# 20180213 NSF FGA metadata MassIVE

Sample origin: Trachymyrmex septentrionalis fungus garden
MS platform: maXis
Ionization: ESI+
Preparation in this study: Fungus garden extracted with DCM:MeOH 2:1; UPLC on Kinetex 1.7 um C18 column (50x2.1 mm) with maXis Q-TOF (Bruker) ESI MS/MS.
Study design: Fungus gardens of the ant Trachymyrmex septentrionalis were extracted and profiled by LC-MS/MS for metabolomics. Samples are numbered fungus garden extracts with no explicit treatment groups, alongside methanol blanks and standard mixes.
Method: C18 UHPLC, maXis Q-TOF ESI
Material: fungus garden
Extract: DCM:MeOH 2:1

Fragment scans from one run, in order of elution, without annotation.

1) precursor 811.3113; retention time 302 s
162.921 / 8
196.085 / 6
201.129 / 9
241.064 / 9
288.915 / 9
327.019 / 10
361.009 / 11
361.143 / 11
367.224 / 6
381.086 / 10
403.011 / 7
406.839 / 10
410.155 / 11
415.760 / 6
416.753 / 11
425.136 / 100
426.137 / 22
472.774 / 9
478.099 / 8
606.713 / 11
622.051 / 6
623.042 / 6
643.406 / 8
644.014 / 11
713.967 / 11
724.416 / 9
729.957 / 8
751.035 / 7

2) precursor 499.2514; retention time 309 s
129.072 / 8
185.027 / 14
209.123 / 10
300.917 / 8
311.107 / 4
327.960 / 8
341.248 / 8
347.026 / 10
390.298 / 8
406.178 / 5
407.133 / 7
415.132 / 6
480.984 / 8
499.250 / 100

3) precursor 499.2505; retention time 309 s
112.111 / 13
117.075 / 9
149.994 / 15
193.024 / 10
259.116 / 12
259.938 / 10
261.226 / 5
261.717 / 8
313.202 / 12
313.925 / 8
320.763 / 6
321.182 / 10
323.103 / 10
329.837 / 8
360.806 / 7
368.890 / 9
405.233 / 16
409.103 / 12
415.072 / 5
420.762 / 14
436.025 / 5
497.315 / 6
499.251 / 100

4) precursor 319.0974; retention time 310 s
134.986 / 17
148.022 / 100
182.009 / 36
184.002 / 14
184.951 / 14
190.068 / 17
191.072 / 13
200.209 / 15
210.011 / 13
223.060 / 12
232.859 / 5
244.911 / 13
263.151 / 12

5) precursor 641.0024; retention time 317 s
133.085 / 18
296.890 / 8
355.199 / 22
359.975 / 10
397.040 / 15
403.057 / 11
415.106 / 19
454.994 / 9
471.012 / 15
493.005 / 10
497.969 / 16
517.028 / 10
517.979 / 9
519.017 / 11
523.004 / 14
537.998 / 14
541.026 / 12
543.100 / 14
558.859 / 11
599.942 / 10
601.960 / 8
602.025 / 100
603.045 / 15
605.029 / 11
617.966 / 16
622.083 / 10
637.977 / 8
640.996 / 10

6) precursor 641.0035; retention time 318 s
120.961 / 11
140.073 / 12
177.115 / 18
214.151 / 19
233.084 / 17
249.073 / 24
375.018 / 17
379.169 / 21
392.000 / 17
409.148 / 12
414.269 / 14
423.013 / 13
424.808 / 17
436.219 / 28
444.858 / 17
456.008 / 14
456.984 / 16
460.028 / 12
482.985 / 14
518.018 / 19
542.018 / 12
561.998 / 19
582.010 / 25
602.035 / 100
603.029 / 17
622.007 / 21
638.206 / 12
639.284 / 13

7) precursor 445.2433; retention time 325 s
101.061 / 7
111.043 / 19
129.055 / 6
147.065 / 4
155.070 / 100
156.074 / 6
173.081 / 82
199.107 / 4
211.136 / 5
217.107 / 35
218.109 / 10
255.162 / 13
256.167 / 3
345.152 / 8
445.249 / 9

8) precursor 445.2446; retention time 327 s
101.063 / 40
111.036 / 10
129.054 / 18
134.068 / 10
155.070 / 69
156.064 / 13
169.992 / 14
173.082 / 100
174.087 / 17
174.118 / 13
176.081 / 13
193.078 / 13
202.035 / 11
210.115 / 11
211.135 / 19
217.105 / 64
219.030 / 12
235.021 / 13
236.016 / 9
248.060 / 10
313.075 / 16
315.169 / 12
321.032 / 12
343.035 / 12
345.155 / 22
365.012 / 12
389.112 / 9
424.124 / 17

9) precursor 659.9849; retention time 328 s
135.081 / 69
136.085 / 16
143.089 / 10
158.106 / 13
173.096 / 21
191.108 / 10
205.105 / 12
209.117 / 100
220.998 / 10
270.975 / 18
277.986 / 12
325.181 / 23
330.799 / 10
345.133 / 13
348.956 / 11
397.136 / 14
408.978 / 11
451.198 / 11
474.145 / 13
477.137 / 11
493.260 / 42
512.008 / 11
562.011 / 10
602.032 / 31
610.412 / 11
635.240 / 10
643.986 / 10
657.360 / 11

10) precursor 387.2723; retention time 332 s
143.018 / 8
155.127 / 4
157.017 / 14
175.018 / 8
194.122 / 14
199.973 / 5
211.029 / 10
211.150 / 8
248.844 / 8
268.863 / 9
273.064 / 7
279.841 / 4
303.024 / 8
323.123 / 8
350.009 / 5
366.046 / 12
373.024 / 7
385.309 / 6
387.275 / 100

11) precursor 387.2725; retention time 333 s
96.997 / 12
157.101 / 6
158.904 / 6
164.924 / 5
170.865 / 6
171.979 / 6
178.090 / 9
191.080 / 7
191.140 / 22
208.016 / 8
217.096 / 6
242.979 / 8
274.043 / 3
287.049 / 6
348.161 / 5
352.804 / 6
371.068 / 9
371.696 / 3
387.270 / 100

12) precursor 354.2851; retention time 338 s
101.097 / 22
102.100 / 7
102.965 / 5
103.074 / 100
103.106 / 12
104.982 / 6
107.069 / 11
145.114 / 5
163.141 / 10
175.134 / 7
179.000 / 7
215.019 / 7
217.050 / 4
272.200 / 4
294.073 / 4
311.076 / 4
352.137 / 4

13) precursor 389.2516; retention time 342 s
137.132 / 2
149.031 / 6
149.057 / 5
154.942 / 6
184.166 / 5
187.112 / 4
205.004 / 6
211.099 / 6
215.126 / 10
218.069 / 4
223.078 / 4
232.933 / 4
259.135 / 5
265.124 / 8
331.135 / 6
333.147 / 2
389.249 / 100

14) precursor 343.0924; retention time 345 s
126.007 / 5
165.979 / 24
167.975 / 5
174.130 / 5
177.120 / 7
179.056 / 5
191.144 / 6
195.138 / 4
201.050 / 5
215.999 / 10
217.023 / 4
217.160 / 7
222.828 / 4
225.177 / 3
228.034 / 4
233.099 / 5
234.007 / 9
237.107 / 5
238.894 / 3
261.016 / 100
261.072 / 9
262.016 / 13
263.019 / 15
277.001 / 4
277.131 / 4
286.998 / 4
343.090 / 9

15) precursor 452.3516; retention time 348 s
100.113 / 5
161.127 / 3
203.145 / 8
297.181 / 6
353.248 / 100
354.251 / 28

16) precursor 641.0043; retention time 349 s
179.063 / 21
222.007 / 27
222.107 / 23
249.095 / 16
261.079 / 17
263.122 / 19
299.705 / 34
306.163 / 17
307.166 / 16
316.828 / 21
321.157 / 19
329.189 / 21
343.229 / 28
355.135 / 18
355.190 / 21
367.160 / 22
369.187 / 23
393.082 / 26
407.973 / 26
425.849 / 22
429.476 / 16
462.231 / 19
477.196 / 22
517.053 / 22
582.269 / 21
602.013 / 100
603.035 / 21
622.103 / 27

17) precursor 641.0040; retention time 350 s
111.076 / 17
121.101 / 19
164.038 / 12
183.114 / 24
199.094 / 12
259.230 / 15
321.237 / 15
325.185 / 12
335.230 / 16
346.047 / 16
347.088 / 14
369.319 / 13
385.897 / 14
409.977 / 22
450.978 / 17
459.125 / 23
474.137 / 23
475.214 / 29
539.958 / 14
564.062 / 13
567.190 / 19
595.035 / 14
602.018 / 100
619.967 / 17
622.040 / 14
639.253 / 11
639.290 / 11
641.000 / 12

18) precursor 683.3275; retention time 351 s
131.096 / 8
179.094 / 6
195.082 / 4
198.993 / 6
203.958 / 5
243.124 / 4
246.067 / 7
272.222 / 7
282.114 / 5
282.178 / 5
300.908 / 4
329.019 / 4
333.235 / 6
339.186 / 4
340.158 / 4
377.134 / 6
405.225 / 5
408.199 / 4
432.967 / 5
442.029 / 5
537.337 / 4
549.215 / 4
552.961 / 4
621.044 / 4
622.007 / 7
657.259 / 4
668.446 / 4
683.329 / 100

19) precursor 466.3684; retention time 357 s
124.096 / 9
188.145 / 5
191.141 / 7
199.027 / 6
199.150 / 7
204.156 / 6
212.951 / 6
216.954 / 9
217.163 / 10
251.025 / 7
252.914 / 5
284.109 / 9
314.808 / 5
317.193 / 5
338.097 / 4
341.256 / 7
353.247 / 5
367.214 / 7
367.263 / 100
368.260 / 15
368.967 / 4
369.286 / 6
386.795 / 6
399.109 / 4
405.028 / 8
405.210 / 8
419.160 / 7
447.071 / 7

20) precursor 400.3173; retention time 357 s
115.086 / 5
115.953 / 3
151.153 / 3
159.075 / 15
240.108 / 5
259.809 / 4
296.294 / 100
297.295 / 34
298.970 / 4
341.237 / 3
380.317 / 5

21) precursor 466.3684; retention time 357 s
135.077 / 12
189.007 / 15
191.142 / 31
215.093 / 11
219.080 / 4
241.122 / 9
276.124 / 7
297.179 / 11
324.772 / 7
344.659 / 13
353.266 / 4
354.246 / 6
358.385 / 9
366.684 / 4
367.153 / 13
367.195 / 8
367.268 / 100
367.395 / 12
368.273 / 16
369.149 / 4
430.006 / 9

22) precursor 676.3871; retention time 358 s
148.119 / 14
176.035 / 12
183.151 / 16
191.915 / 16
242.208 / 13
263.028 / 17
310.185 / 15
310.852 / 13
313.265 / 18
439.223 / 14
452.736 / 14
477.044 / 15
478.246 / 23
479.124 / 17
509.316 / 15
510.385 / 14
530.251 / 13
560.179 / 20
563.315 / 16
570.779 / 12
576.530 / 13
577.325 / 14
582.022 / 13
591.006 / 16
631.397 / 12
632.822 / 17
640.360 / 12
676.386 / 100

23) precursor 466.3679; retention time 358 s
181.080 / 14
181.974 / 19
191.147 / 40
209.108 / 10
214.915 / 10
237.108 / 12
254.880 / 13
255.132 / 13
261.079 / 4
287.075 / 14
325.266 / 13
341.759 / 11
346.169 / 12
359.240 / 12
360.784 / 6
367.204 / 9
367.267 / 100
368.267 / 34
369.288 / 6
415.799 / 10
422.093 / 10
452.023 / 12

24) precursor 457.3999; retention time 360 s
98.059 / 17
110.051 / 11
111.043 / 37
115.058 / 15
116.068 / 34
127.140 / 10
129.053 / 32
138.015 / 14
147.063 / 17
156.100 / 9
158.079 / 35
175.116 / 13
189.042 / 16
190.946 / 10
203.077 / 18
222.131 / 10
237.185 / 10
267.123 / 13
289.172 / 11
320.224 / 11
335.315 / 12
336.213 / 12
336.961 / 12
337.314 / 10
380.270 / 11
380.301 / 18
398.325 / 30
457.396 / 100

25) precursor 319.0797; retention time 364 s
127.055 / 36
127.115 / 9
128.063 / 11
133.105 / 7
143.045 / 12
144.057 / 8
145.065 / 15
155.060 / 100
156.063 / 9
158.846 / 3
170.118 / 3
192.018 / 9
198.080 / 8
223.038 / 4
224.042 / 5
237.927 / 5
243.214 / 5
256.108 / 6
277.224 / 5
319.076 / 3

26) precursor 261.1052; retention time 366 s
137.069 / 6
151.033 / 100
151.928 / 3
152.018 / 4
152.037 / 9
152.064 / 8
161.022 / 5
172.124 / 7
177.011 / 7
177.895 / 4
179.029 / 63
181.023 / 5
232.049 / 10
243.170 / 3
245.145 / 9

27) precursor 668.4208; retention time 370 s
159.120 / 7
231.173 / 17
236.203 / 12
254.213 / 10
256.126 / 20
259.110 / 8
264.198 / 54
274.142 / 9
282.207 / 15
323.232 / 31
324.235 / 11
327.287 / 16
333.216 / 14
339.162 / 8
351.230 / 26
392.254 / 12
395.287 / 7
402.242 / 27
403.237 / 11
405.236 / 15
420.251 / 48
421.253 / 9
438.263 / 29
456.269 / 8
501.308 / 8
622.030 / 100
623.033 / 16
624.041 / 7

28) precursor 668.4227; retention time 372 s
159.112 / 11
175.075 / 5
187.110 / 7
231.170 / 25
236.201 / 12
237.204 / 6
240.102 / 10
256.129 / 26
264.197 / 51
265.200 / 6
274.138 / 6
282.206 / 16
323.234 / 12
333.216 / 30
334.219 / 5
351.229 / 12
392.248 / 7
402.240 / 16
403.245 / 5
405.230 / 11
420.249 / 39
438.259 / 16
455.281 / 6
491.320 / 5
509.329 / 10
540.013 / 7
622.032 / 100
623.030 / 14

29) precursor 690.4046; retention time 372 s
165.131 / 3
166.096 / 5
340.208 / 4
345.126 / 5
371.978 / 3
393.851 / 3
414.663 / 4
438.056 / 4
460.258 / 4
477.858 / 3
478.228 / 4
478.267 / 3
490.254 / 4
547.318 / 5
577.264 / 3
577.323 / 29
578.321 / 8
582.019 / 4
589.572 / 3
622.031 / 5
622.227 / 3
627.039 / 3
647.413 / 5
649.981 / 5
672.405 / 4
673.351 / 3
673.956 / 4
690.408 / 100

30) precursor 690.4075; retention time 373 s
173.135 / 36
177.109 / 41
219.142 / 32
282.040 / 41
304.084 / 56
314.128 / 39
327.152 / 54
343.204 / 46
348.297 / 37
354.179 / 53
359.944 / 33
367.162 / 38
380.161 / 33
388.261 / 39
391.168 / 32
414.249 / 34
447.069 / 30
474.925 / 29
523.055 / 33
532.334 / 44
535.000 / 65
559.293 / 49
569.348 / 39
577.319 / 100
578.335 / 53
602.027 / 62
622.024 / 46
646.382 / 42

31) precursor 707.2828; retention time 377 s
144.080 / 9
243.096 / 7
248.117 / 89
255.112 / 10
257.123 / 17
285.102 / 12
291.246 / 11
298.113 / 8
319.230 / 10
355.121 / 8
365.137 / 100
365.188 / 10
366.153 / 28
367.137 / 9
413.152 / 34
476.251 / 51
476.752 / 36
477.254 / 32
479.264 / 24
533.199 / 9
534.198 / 7
537.083 / 7
577.222 / 9
581.898 / 8
619.103 / 8
645.089 / 7
683.024 / 9
705.028 / 9

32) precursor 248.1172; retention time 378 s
111.045 / 9
128.035 / 8
129.055 / 8
139.009 / 8
141.022 / 15
155.036 / 6
159.030 / 6
167.000 / 41
167.911 / 6
168.001 / 18
173.055 / 9
175.047 / 7
175.067 / 19
179.021 / 9
185.013 / 85
185.134 / 5
186.015 / 13
186.041 / 6
195.056 / 7
203.026 / 100
203.073 / 11
204.033 / 13
205.025 / 9
207.000 / 7
207.073 / 10
208.072 / 11
221.035 / 44
222.037 / 7

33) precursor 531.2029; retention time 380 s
146.963 / 12
166.077 / 11
193.082 / 13
203.020 / 10
207.094 / 13
234.151 / 23
235.004 / 12
267.093 / 22
268.084 / 21
281.099 / 10
285.103 / 77
303.117 / 54
304.103 / 11
324.229 / 10
339.016 / 13
348.989 / 9
402.243 / 13
413.113 / 10
413.139 / 18
414.164 / 11
433.211 / 11
478.221 / 15
483.914 / 9
495.229 / 71
496.220 / 19
513.344 / 11
529.396 / 9
531.207 / 100

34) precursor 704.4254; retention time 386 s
144.076 / 13
163.083 / 10
166.089 / 9
169.104 / 9
195.101 / 9
198.989 / 8
219.002 / 12
227.147 / 9
227.201 / 9
231.883 / 9
280.140 / 9
281.246 / 12
373.181 / 7
374.844 / 7
379.194 / 6
386.045 / 8
425.267 / 9
468.037 / 9
540.327 / 6
591.334 / 9
605.337 / 19
606.371 / 9
622.039 / 8
644.026 / 14
653.278 / 11
657.390 / 7
660.395 / 7
704.419 / 100

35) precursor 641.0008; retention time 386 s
100.952 / 44
117.082 / 68
210.122 / 60
218.113 / 43
252.798 / 47
255.222 / 47
258.159 / 56
269.149 / 37
301.135 / 40
307.152 / 53
324.195 / 56
350.023 / 47
351.164 / 38
353.216 / 65
363.099 / 43
365.128 / 100
400.666 / 76
458.970 / 51
475.998 / 40
523.884 / 46
525.409 / 55
540.035 / 42
542.193 / 38
582.745 / 54
601.426 / 53
602.015 / 90
602.064 / 74
602.268 / 37

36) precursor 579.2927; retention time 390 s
105.031 / 11
111.080 / 9
164.069 / 8
164.918 / 10
223.075 / 8
266.874 / 8
299.192 / 8
300.847 / 10
301.138 / 100
302.147 / 19
314.870 / 8
330.200 / 7
333.173 / 9
353.122 / 12
366.112 / 7
372.951 / 5
388.202 / 4
392.901 / 9
445.275 / 9
480.944 / 8
497.050 / 6
499.083 / 8
517.234 / 7

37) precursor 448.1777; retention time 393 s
119.047 / 17
132.080 / 14
135.079 / 12
171.072 / 20
177.016 / 15
199.097 / 11
210.057 / 13
214.155 / 10
215.899 / 21
232.038 / 10
243.060 / 15
245.145 / 13
247.209 / 18
251.085 / 13
251.208 / 14
266.984 / 16
301.138 / 11
337.213 / 12
364.182 / 14
377.052 / 13
391.362 / 13
403.943 / 10
404.118 / 21
404.191 / 100
405.189 / 22
406.180 / 15
446.223 / 11
446.275 / 11

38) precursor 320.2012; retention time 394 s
105.071 / 100
106.850 / 3
107.089 / 6
132.039 / 11
134.109 / 11
146.070 / 7
150.053 / 23
167.991 / 6
171.069 / 36
179.087 / 11
180.071 / 84
182.150 / 7
197.108 / 5
209.097 / 8
211.088 / 6
211.989 / 4
225.129 / 9
226.187 / 5
226.257 / 8
227.032 / 7
241.200 / 10
257.196 / 6
269.137 / 10
276.134 / 8
282.002 / 9
318.311 / 16

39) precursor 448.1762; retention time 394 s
98.973 / 5
137.130 / 10
148.114 / 5
155.019 / 9
157.014 / 11
218.130 / 4
228.104 / 4
232.045 / 5
246.019 / 4
248.165 / 4
256.061 / 4
284.069 / 5
319.999 / 4
325.330 / 4
346.293 / 5
366.270 / 5
371.776 / 4
377.144 / 4
385.216 / 4
404.132 / 7
404.187 / 100
404.235 / 4
405.194 / 19
406.172 / 4
407.188 / 4
419.178 / 6
445.253 / 4
448.181 / 32

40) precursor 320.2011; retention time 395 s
105.071 / 84
105.092 / 18
106.075 / 16
115.040 / 15
135.115 / 9
147.079 / 13
161.062 / 11
167.992 / 6
171.066 / 100
179.885 / 9
180.068 / 56
198.060 / 16
202.105 / 7
211.068 / 12
224.083 / 7
225.132 / 12
257.168 / 10
260.820 / 8
287.141 / 7
291.096 / 8

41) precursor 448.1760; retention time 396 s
182.037 / 3
196.026 / 3
197.012 / 4
210.056 / 2
212.992 / 2
220.899 / 3
232.037 / 4
254.180 / 2
258.020 / 3
264.029 / 3
268.052 / 4
303.110 / 3
324.328 / 3
325.328 / 3
331.158 / 2
359.161 / 3
372.125 / 3
383.137 / 2
404.187 / 50
405.185 / 10
406.173 / 6
429.287 / 2
432.309 / 3
446.304 / 2
448.173 / 100

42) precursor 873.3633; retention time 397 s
404.186 / 14
405.189 / 3
448.175 / 100
449.178 / 26
450.176 / 6

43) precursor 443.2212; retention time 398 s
109.071 / 10
110.059 / 6
119.064 / 14
119.977 / 5
129.161 / 6
137.130 / 6
147.084 / 4
155.016 / 100
155.174 / 5
169.993 / 5
184.012 / 4
184.045 / 6
210.053 / 9
211.073 / 14
226.190 / 4
228.069 / 30
239.168 / 6
254.174 / 6
257.064 / 4
272.054 / 28
285.201 / 5
298.109 / 8
382.210 / 36
383.209 / 4
385.737 / 5
393.210 / 5
401.228 / 4
412.203 / 5

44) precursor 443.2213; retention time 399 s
100.034 / 8
109.065 / 11
119.052 / 15
140.063 / 9
142.949 / 10
155.015 / 100
156.012 / 9
157.015 / 9
158.067 / 8
160.129 / 10
162.131 / 11
163.110 / 7
173.134 / 17
174.076 / 10
184.046 / 11
200.150 / 9
228.080 / 11
236.137 / 8
246.087 / 9
252.141 / 10
254.181 / 15
272.054 / 42
273.046 / 9
330.156 / 9
382.201 / 33
383.204 / 8
393.202 / 9
441.259 / 16

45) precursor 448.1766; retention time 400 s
148.008 / 1
173.135 / 2
175.108 / 3
179.010 / 2
179.059 / 1
185.131 / 1
191.143 / 7
227.109 / 2
232.038 / 3
237.102 / 1
260.019 / 1
268.122 / 1
300.049 / 4
336.127 / 1
339.176 / 1
394.106 / 1
404.188 / 30
405.115 / 1
405.188 / 10
448.177 / 100

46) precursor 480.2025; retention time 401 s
132.078 / 11
138.141 / 27
155.016 / 20
161.137 / 16
167.990 / 23
168.835 / 22
168.974 / 22
205.123 / 30
283.809 / 17
305.183 / 20
324.176 / 33
341.190 / 19
343.216 / 20
345.183 / 24
355.145 / 22
358.260 / 19
360.256 / 11
363.164 / 12
380.165 / 25
382.204 / 26
385.168 / 28
393.195 / 16
396.152 / 15
404.178 / 100
406.195 / 27
434.217 / 23
441.099 / 22
443.222 / 22

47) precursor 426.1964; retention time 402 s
100.021 / 13
109.101 / 17
119.063 / 20
119.087 / 13
155.015 / 100
157.013 / 38
160.879 / 11
189.073 / 12
198.051 / 10
200.060 / 10
219.172 / 15
228.067 / 13
236.013 / 12
255.170 / 11
258.067 / 13
267.272 / 15
272.044 / 11
289.012 / 12
324.328 / 52
325.327 / 17
339.170 / 11
343.211 / 12
347.270 / 15
357.177 / 12
358.177 / 23
375.185 / 11
380.232 / 12
393.131 / 16

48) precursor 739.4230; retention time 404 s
102.073 / 3
111.071 / 2
195.007 / 2
211.112 / 1
221.146 / 2
231.124 / 1
268.154 / 1
275.188 / 1
299.224 / 1
303.672 / 1
337.995 / 2
353.210 / 2
357.162 / 1
404.181 / 2
448.178 / 7
448.362 / 2
449.175 / 3
450.252 / 2
458.170 / 2
473.657 / 1
486.129 / 1
493.279 / 2
506.111 / 1
579.349 / 2
592.498 / 1
637.717 / 1
737.484 / 1
739.423 / 100

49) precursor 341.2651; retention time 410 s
119.099 / 4
135.079 / 3
147.102 / 3
167.991 / 4
175.113 / 7
176.114 / 4
191.143 / 100
192.146 / 9
206.158 / 3
325.211 / 11
326.221 / 4
341.263 / 15

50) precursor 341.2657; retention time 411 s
135.078 / 3
148.084 / 5
149.133 / 3
152.044 / 3
155.082 / 5
159.087 / 4
167.991 / 4
191.144 / 100
192.147 / 24
255.211 / 4
289.002 / 3
325.214 / 14
327.114 / 3
327.218 / 4
341.266 / 18

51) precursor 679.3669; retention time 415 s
133.082 / 4
134.086 / 6
160.020 / 5
177.114 / 6
184.074 / 5
203.158 / 6
213.106 / 5
237.219 / 6
239.087 / 4
283.257 / 8
305.041 / 4
309.271 / 6
313.274 / 5
343.236 / 5
376.242 / 22
377.213 / 4
377.240 / 20
383.207 / 5
449.247 / 5
521.393 / 8
559.333 / 8
629.442 / 6
656.682 / 4
661.438 / 5
670.867 / 7
676.891 / 6
677.410 / 6
679.367 / 100
